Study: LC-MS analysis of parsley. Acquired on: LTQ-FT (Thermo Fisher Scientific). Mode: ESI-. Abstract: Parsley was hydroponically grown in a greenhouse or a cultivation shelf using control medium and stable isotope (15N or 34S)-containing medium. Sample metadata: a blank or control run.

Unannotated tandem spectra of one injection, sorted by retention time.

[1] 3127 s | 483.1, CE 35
> 25 %: 222.1, 331.2, 437.2, 448.2, 464.8
≤ 25 %: 140.9, 243.7, 302.7, 309.2, 319.3, 334.2, 351.4, 357.3, 361.4, 395.1, 409.1, 415.0, 419.0, 420.6, 426.2, 438.1, 444.9, 450.6, 457.9, 459.9, 483.0

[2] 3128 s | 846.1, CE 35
> 25 %: 527.1, 806.8, 829.0, 837.6
≤ 25 %: 800.5, 817.5

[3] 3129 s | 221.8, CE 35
> 25 %: 203.9
≤ 25 %: 155.1, 175.9, 176.9, 178.0, 221.9

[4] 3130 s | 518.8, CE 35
> 25 %: 361.1, 435.0, 446.8, 462.0, 473.2, 474.1, 498.4, 501.1
≤ 25 %: 269.0, 327.3, 329.1, 342.2, 406.9, 422.3, 423.4, 450.9, 472.5, 482.2, 483.4, 489.9, 502.0

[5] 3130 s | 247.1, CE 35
> 25 %: 229.1

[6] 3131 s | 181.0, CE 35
> 25 %: 137.0, 163.1
≤ 25 %: 79.0, 113.1, 134.9, 139.1, 152.9, 160.9, 163.9

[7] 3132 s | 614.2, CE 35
> 25 %: 524.5, 555.0, 568.8, 596.2, 598.9, 605.6
≤ 25 %: 385.2, 508.7, 518.2, 578.3, 586.8, 595.1, 597.0, 613.8

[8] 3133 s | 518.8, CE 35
> 25 %: 370.1, 446.0, 455.5, 463.3, 472.3, 473.2, 477.4, 482.4, 489.0, 495.8, 501.0
≤ 25 %: 263.2, 369.3, 371.5, 377.3, 393.2, 422.3, 435.1, 438.0, 456.6, 457.4, 474.9, 481.0, 483.3, 488.4, 498.9, 500.4, 511.8

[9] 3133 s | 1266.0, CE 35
> 25 %: 1005.9, 1106.3, 1203.8, 1222.6, 1266.3
≤ 25 %: 1244.6

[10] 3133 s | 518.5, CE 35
> 25 %: 369.1, 391.1, 392.2, 423.4, 442.0, 447.1, 456.4, 466.8, 472.3, 473.7, 482.4, 494.8, 499.9, 500.6
≤ 25 %: 207.0, 289.7, 304.3, 403.4, 428.1, 431.0, 446.1, 452.7, 455.3, 458.3, 475.0, 480.3, 483.2

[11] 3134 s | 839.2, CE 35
> 25 %: 707.9, 796.0, 820.5
≤ 25 %: 746.8, 756.7, 821.6

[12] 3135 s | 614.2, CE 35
> 25 %: 569.7, 571.0, 578.4, 595.8, 596.9
≤ 25 %: 331.4, 384.1, 509.3, 529.0, 539.7, 545.9, 551.5, 566.8, 567.7, 591.4, 605.9
